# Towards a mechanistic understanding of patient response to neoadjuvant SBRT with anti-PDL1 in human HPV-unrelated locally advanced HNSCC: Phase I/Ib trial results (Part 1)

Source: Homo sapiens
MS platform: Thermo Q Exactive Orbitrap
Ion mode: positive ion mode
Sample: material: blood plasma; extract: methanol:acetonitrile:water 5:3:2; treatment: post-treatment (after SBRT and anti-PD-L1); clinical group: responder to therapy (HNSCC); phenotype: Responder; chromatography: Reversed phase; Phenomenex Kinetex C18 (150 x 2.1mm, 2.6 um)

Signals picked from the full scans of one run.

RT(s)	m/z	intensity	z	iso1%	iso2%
37	285.967	5.0e5	-	-	-
37	436.859	4.1e5	-	-	-
37	342.989	4.0e5	-	-	-
37	248.870	3.8e5	-	-	-
37	395.002	3.6e5	-	-	-
37	271.952	3.3e5	-	-	-
37	556.860	2.9e5	-	-	-
37	462.990	2.9e5	-	-	-
38	104.107	1.7e7	1	6	-
38	219.026	8.9e6	1	6	7
38	134.019	2.3e6	-	-	-
38	216.923	2.3e6	-	-	-
38	200.068	1.8e6	1	7	-
38	241.008	1.7e6	1	5	-
38	165.013	1.6e6	-	-	-
38	104.993	1.5e6	-	-	-
38	232.897	1.3e6	-	-	-
38	120.003	8.8e5	-	-	-
38	233.001	8.2e5	-	-	-
38	150.014	6.9e5	-	-	-
38	352.897	5.6e5	-	-	-
38	420.885	5.4e5	-	-	-
38	149.993	5.2e5	-	-	-
38	339.027	5.1e5	-	-	-
38	234.894	4.9e5	-	-	-
38	172.980	4.9e5	-	-	-
38	287.014	4.8e5	-	-	-
38	300.004	4.7e5	-	-	-
38	120.966	4.1e5	-	-	-
38	368.871	4.1e5	-	-	-
38	150.977	4.0e5	-	-	-
38	361.009	3.9e5	-	-	-
38	428.997	3.5e5	-	-	-
38	293.022	2.7e5	-	-	-
38	162.112	6.4e7	1	7	1
38	90.056	1.3e7	1	3	-
38	225.034	9.2e6	1	6	1
38	184.094	7.6e6	1	8	-
38	191.040	6.2e6	1	5	-
38	164.029	2.3e6	-	-	-
38	271.040	1.8e6	-	-	-
38	152.022	1.6e6	-	-	-
38	207.014	1.4e6	-	-	-
38	249.107	1.4e6	-	-	-
38	125.021	6.4e5	-	-	-
38	220.067	5.0e5	-	-	-
38	180.003	4.8e5	-	-	-
38	177.025	4.7e5	-	-	-
38	98.058	4.3e5	-	-	-
38	116.993	3.9e5	-	-	-
38	316.111	3.7e5	-	-	-
38	214.006	2.9e5	-	-	-
38	185.960	2.9e5	-	-	-
38	399.090	2.7e5	-	-	-
38	114.066	9.9e7	1	4	-
38	203.052	8.8e7	1	7	1
38	132.077	1.4e7	1	4	3
38	136.048	1.3e7	1	4	23
38	129.066	1.1e7	1	5	-
38	147.076	1.0e7	1	6	-
38	383.116	8.0e6	1	14	3
38	169.058	6.4e6	1	6	-
38	74.061	6.3e6	1	4	-
38	76.077	4.2e6	-	-	-
38	120.066	4.1e6	1	5	-
38	244.079	2.9e6	1	9	-
38	156.042	2.7e6	-	-	-
38	261.011	2.3e6	1	7	28
38	148.060	2.2e6	-	-	-
38	169.986	1.1e6	-	-	-
38	148.004	1.1e6	-	-	-
38	176.103	1.1e6	-	-	-
38	115.064	1.1e6	-	-	-
38	198.085	1.1e6	-	-	-
38	151.048	1.1e6	-	-	-
38	365.105	1.1e6	-	-	-
38	318.970	1.0e6	-	-	-
38	102.055	9.7e5	-	-	-
38	159.076	8.7e5	-	-	-
38	200.044	7.2e5	-	-	-
38	152.032	7.0e5	-	-	-
38	320.967	6.8e5	-	-	-
38	192.024	6.5e5	-	-	-
38	94.066	6.3e5	-	-	-
38	131.053	6.2e5	-	-	-
38	441.074	6.2e5	-	-	-
38	499.033	5.7e5	-	-	-
38	290.076	5.6e5	-	-	-
38	106.050	5.5e5	-	-	-
38	155.043	5.2e5	-	-	-
38	248.999	5.2e5	-	-	-
38	133.061	4.8e5	-	-	-
38	112.896	4.3e5	-	-	-
38	206.894	3.9e5	-	-	-
38	175.058	3.8e5	-	-	-
38	378.925	3.6e5	-	-	-
38	276.119	3.5e5	-	-	-
38	501.030	3.4e5	-	-	-
38	376.928	3.3e5	-	-	-
38	306.957	3.2e5	-	-	-
38	205.068	3.0e5	-	-	-
38	334.943	2.9e5	-	-	-
38	276.985	2.7e5	-	-	-
39	140.068	2.1e7	1	5	-
39	83.022	3.0e6	-	-	-
39	146.118	2.4e6	1	8	-
39	104.071	2.4e6	-	-	-
39	160.034	2.2e6	-	-	-
39	257.147	1.1e6	-	-	-
39	122.027	9.5e5	-	-	-
39	141.066	3.7e5	-	-	-
39	185.032	3.0e5	-	-	-
39	116.071	1.3e8	1	6	-
39	70.066	7.8e6	1	4	-
39	187.058	1.4e6	-	-	-
39	102.067	1.2e6	-	-	-
39	121.072	7.4e5	-	-	-
39	117.068	5.3e5	-	-	-
39	143.082	3.1e5	-	-	-
39	175.108	3.1e5	-	-	-
39	235.079	2.7e5	-	-	-
39	118.086	1.1e8	1	6	3
39	204.123	5.4e7	1	10	-
39	72.082	3.2e7	1	5	-
39	182.081	3.0e7	1	11	-
39	265.203	1.7e7	2	36	-
39	169.036	1.2e7	1	6	-
39	150.058	1.1e7	1	6	5
39	160.133	9.4e6	1	9	-
39	130.086	9.1e6	-	-	-
39	229.155	7.8e6	1	11	-
39	165.055	7.6e6	1	10	-
39	136.076	6.5e6	-	-	-
39	133.032	3.6e6	-	-	-
39	529.400	3.0e6	-	-	-
39	218.139	2.9e6	-	-	-
39	137.046	2.7e6	-	-	-
39	212.999	2.7e6	-	-	-
39	123.044	2.1e6	1	7	-
39	102.128	2.1e6	-	-	-
39	192.159	2.0e6	-	-	-
39	186.112	1.8e6	-	-	-
39	119.016	1.8e6	-	-	-
39	144.102	1.7e6	-	-	-
39	270.958	1.7e6	-	-	-
39	276.144	1.3e6	-	-	-
39	148.097	1.3e6	-	-	-
39	158.118	9.8e5	-	-	-
39	248.976	9.4e5	-	-	-
39	267.058	9.2e5	-	-	-
39	191.017	8.8e5	-	-	-
39	163.053	8.6e5	-	-	-
39	241.154	8.4e5	-	-	-
39	188.128	8.1e5	-	-	-
39	139.050	7.8e5	-	-	-
39	286.932	6.3e5	-	-	-
39	172.977	5.6e5	-	-	-
39	84.082	5.5e5	-	-	-
39	234.981	4.8e5	-	-	-
39	119.084	4.7e5	-	-	-
39	219.097	4.4e5	-	-	-
39	189.073	4.2e5	-	-	-
39	282.119	4.0e5	-	-	-
39	200.128	3.9e5	-	-	-
39	85.029	3.9e5	-	-	-
39	215.139	3.8e5	-	-	-
39	189.123	3.5e5	-	-	-
39	121.040	2.9e5	-	-	-
40	132.102	5.2e7	1	6	-
40	86.097	2.0e7	1	6	-
40	135.003	2.7e6	-	-	-
40	239.064	1.5e6	1	8	-
40	76.040	1.5e6	-	-	-
40	173.078	1.4e6	-	-	-
40	188.071	1.1e6	-	-	-
40	282.170	7.9e5	1	17	-
40	232.154	7.8e5	-	-	-
40	176.066	6.8e5	-	-	-
40	209.092	4.0e5	-	-	-
40	227.079	3.6e5	-	-	-
40	144.066	2.8e5	-	-	-
40	154.990	2.6e5	-	-	-
40	115.039	2.6e5	-	-	-
40	166.086	7.0e6	1	10	-
40	80.949	3.6e6	-	-	-
40	96.922	1.1e6	-	-	-
40	205.097	1.1e6	-	-	-
40	84.045	7.2e5	-	-	-
40	153.066	6.8e5	-	-	-
40	217.105	6.4e5	-	-	-
40	125.986	4.6e5	-	-	-
40	196.865	4.3e5	-	-	-
40	151.039	4.2e5	-	-	-
40	241.104	4.1e5	-	-	-
40	98.919	3.7e5	-	-	-
40	261.046	3.5e5	-	-	-
40	261.131	3.2e5	-	-	-
40	309.130	3.1e5	-	-	-
40	130.050	1.0e7	-	-	-
40	217.082	2.3e6	1	9	-
40	126.022	1.4e6	-	-	-
40	74.097	1.4e6	1	5	-
40	241.031	1.3e6	-	-	-
40	134.045	7.1e5	-	-	-
40	167.013	7.0e5	-	-	-
40	88.040	4.9e5	-	-	-
40	138.906	4.7e5	-	-	-
40	178.009	4.6e5	-	-	-
40	198.862	4.0e5	-	-	-
40	257.074	3.7e5	-	-	-
40	263.013	3.7e5	-	-	-
40	140.903	3.5e5	-	-	-
41	323.011	1.9e6	1	7	-
41	180.087	4.4e5	-	-	-
41	189.087	3.0e5	-	-	-
41	171.076	2.7e5	-	-	-
41	380.970	2.7e5	-	-	-
41	83.061	1.4e7	1	5	-
41	142.948	3.6e6	-	-	-
41	164.930	1.8e6	-	-	-
41	198.097	1.4e6	1	6	-
41	158.922	6.5e5	-	-	-
41	180.904	5.9e5	-	-	-
41	88.076	5.6e5	-	-	-
41	262.907	4.3e5	-	-	-
41	101.071	3.6e5	-	-	-
41	310.976	3.4e5	-	-	-
41	146.081	2.8e5	-	-	-
41	79.022	2.5e6	-	-	-
42	98.985	8.0e6	-	-	-
42	140.011	2.0e6	1	2	-
43	177.087	3.7e5	-	-	-
43	235.092	1.3e6	1	8	-
43	249.108	1.3e6	1	10	-
43	191.103	3.9e5	-	-	-
43	201.984	3.7e5	-	-	-
43	131.011	3.5e5	-	-	-
44	148.043	1.9e6	-	-	-
44	146.027	9.9e5	-	-	-
44	371.101	8.7e5	1	27	17
44	123.056	7.8e5	1	7	-
48	145.050	1.0e6	-	-	-
48	127.039	1.0e6	-	-	-
48	166.053	6.3e5	-	-	-
50	182.081	2.1e6	-	-	-
50	165.055	6.2e5	-	-	-
50	381.986	4.6e5	1	13	32
50	463.130	2.8e5	-	-	-
51	215.016	1.9e6	1	6	-
51	210.061	8.9e5	1	6	-
51	297.082	4.9e5	-	-	-
51	193.034	3.2e5	-	-	-
51	389.112	3.0e5	-	-	-
51	129.018	2.8e5	-	-	-
51	132.102	6.0e6	-	-	-
51	86.097	2.2e6	-	-	-
54	133.105	3.9e5	-	-	-
56	172.977	2.7e5	-	-	-
61	153.066	3.8e5	1	8	-
71	166.086	3.1e6	1	11	-
71	104.108	1.6e6	-	-	-
71	120.081	1.6e6	1	11	-
71	100.076	1.3e6	-	-	-
71	136.062	1.1e6	-	-	-
71	125.986	5.2e5	-	-	-
71	128.071	3.6e5	-	-	-
71	149.023	3.6e5	-	-	-
71	113.071	3.5e5	-	-	-
71	151.035	3.2e5	1	12	13
71	143.040	3.0e5	-	-	-
71	90.527	6.5e5	-	-	-
79	223.064	1.3e6	-	-	-
79	182.985	3.1e5	-	-	-
79	279.159	3.0e5	-	-	-
79	158.003	3.5e5	-	-	-
80	99.532	3.8e5	-	-	-
81	143.997	4.0e5	-	-	-
88	199.988	3.5e5	-	-	-
90	158.961	5.5e5	-	-	-
94	199.069	9.2e5	-	-	-
96	288.004	4.5e5	-	-	-
100	194.118	3.1e5	-	-	-
102	177.087	1.8e7	1	6	1
102	187.071	5.9e6	1	7	-
102	159.076	1.9e6	1	7	-
102	554.176	5.2e5	1	46	-
102	232.154	5.1e5	1	11	-
102	126.055	4.0e5	-	-	-
102	195.123	7.0e5	1	9	-
103	185.128	1.3e6	1	11	-
103	166.123	1.2e6	1	10	-
103	148.112	7.7e5	1	13	-
104	205.097	3.2e7	1	12	-
104	188.070	2.9e7	1	12	-
104	181.072	2.8e6	1	8	-
104	146.060	8.7e5	-	-	-
104	159.092	6.8e5	-	-	-
104	239.149	5.0e5	-	-	-
104	261.144	4.9e5	-	-	-
104	132.081	4.6e5	-	-	-
104	118.065	4.2e5	-	-	-
104	144.081	3.5e5	-	-	-
104	227.079	3.4e5	-	-	-
104	550.099	2.8e5	-	-	-
104	432.047	3.8e6	1	15	66
104	129.066	8.0e5	-	-	-
104	436.040	3.3e5	-	-	-
104	111.040	5.4e5	-	-	-
104	300.201	3.5e5	-	-	-
105	119.082	1.6e6	1	5	-
105	102.034	1.5e6	-	-	-
105	102.055	1.3e6	1	5	-
105	113.060	8.1e5	1	11	-
105	244.198	4.5e5	-	-	-
105	154.990	4.0e5	-	-	-
105	134.045	4.0e5	-	-	-
105	124.040	3.7e5	-	-	-
105	189.087	3.5e5	-	-	-
105	344.014	3.5e5	-	-	-
105	102.128	3.0e5	-	-	-
105	88.040	2.8e5	-	-	-
105	265.203	8.5e7	2	35	-
105	293.097	3.6e7	1	11	2
105	282.170	1.6e7	1	16	2
105	529.400	1.2e7	1	34	7
105	247.144	7.8e6	1	16	-
105	346.009	5.1e6	1	11	2
105	235.092	4.8e6	1	9	1
105	315.079	4.6e6	1	12	2
105	160.060	1.0e6	1	6	-
105	227.175	1.0e6	1	17	-
105	371.020	1.0e6	1	16	10
105	246.170	9.9e5	1	10	-
105	167.013	8.4e5	-	-	-
105	344.228	6.9e5	1	16	-
105	388.254	6.4e5	1	17	-
105	118.050	5.7e5	-	-	-
105	94.046	5.0e5	-	-	-
105	110.020	4.8e5	-	-	-
105	628.194	4.6e5	-	-	-
105	381.986	4.2e5	-	-	-
105	131.082	3.9e5	-	-	-
105	151.097	3.7e5	-	-	-
105	329.030	3.6e5	-	-	-
105	244.180	3.3e5	2	39	-
105	132.066	3.1e5	-	-	-
105	638.099	2.7e5	1	33	-
105	317.056	2.7e5	-	-	-
105	207.149	5.1e6	1	14	-
105	432.280	3.4e5	-	-	-
106	114.092	5.2e5	-	-	-
106	224.084	2.7e5	-	-	-
106	238.099	5.4e6	1	13	32
107	235.180	3.3e7	1	15	1
107	256.015	2.0e7	1	9	62
107	195.088	2.3e6	1	7	-
107	265.118	2.1e6	1	15	-
107	260.009	1.9e6	1	9	-
107	86.097	5.1e5	-	-	-
107	257.012	3.1e5	-	-	-
107	340.259	2.8e5	-	-	-
107	241.203	2.7e5	-	-	-
107	737.619	2.8e5	-	-	-
108	180.066	2.0e6	1	10	-
108	105.034	1.3e6	-	-	-
108	118.065	8.2e5	-	-	-
108	138.055	6.2e5	-	-	-
108	251.175	4.3e5	-	-	-
109	213.142	3.6e5	-	-	-
110	286.201	7.4e5	1	18	-
110	218.211	4.3e5	-	-	-
110	139.018	2.8e5	-	-	-
111	122.547	5.9e5	-	-	-
111	114.067	5.2e5	-	-	-
111	310.201	5.8e5	1	22	-
111	137.133	2.6e5	-	-	-
111	288.217	1.7e6	1	16	-
111	326.085	2.8e5	1	17	26
112	118.087	1.4e6	1	6	3
113	477.106	1.8e6	1	23	30
113	522.356	1.3e6	1	30	-
113	114.074	9.3e5	-	-	-
113	494.324	8.8e5	1	23	-
113	628.194	4.3e5	1	44	34
113	301.074	2.8e5	-	-	-
114	520.340	1.6e6	1	28	-
114	213.196	1.0e6	1	14	-
114	314.232	8.7e5	1	19	-
114	246.243	4.9e5	1	13	-
114	163.133	3.6e5	-	-	-
114	275.039	5.9e5	1	20	64
115	74.097	4.3e6	1	5	-
115	101.071	7.6e5	-	-	-
115	102.128	5.8e5	1	7	-
115	122.097	1.1e6	1	10	-
115	183.078	6.0e5	-	-	-
115	186.131	4.0e5	-	-	-
115	306.081	3.9e5	1	14	56
116	83.061	9.5e7	1	5	-
116	84.082	1.5e6	-	-	-
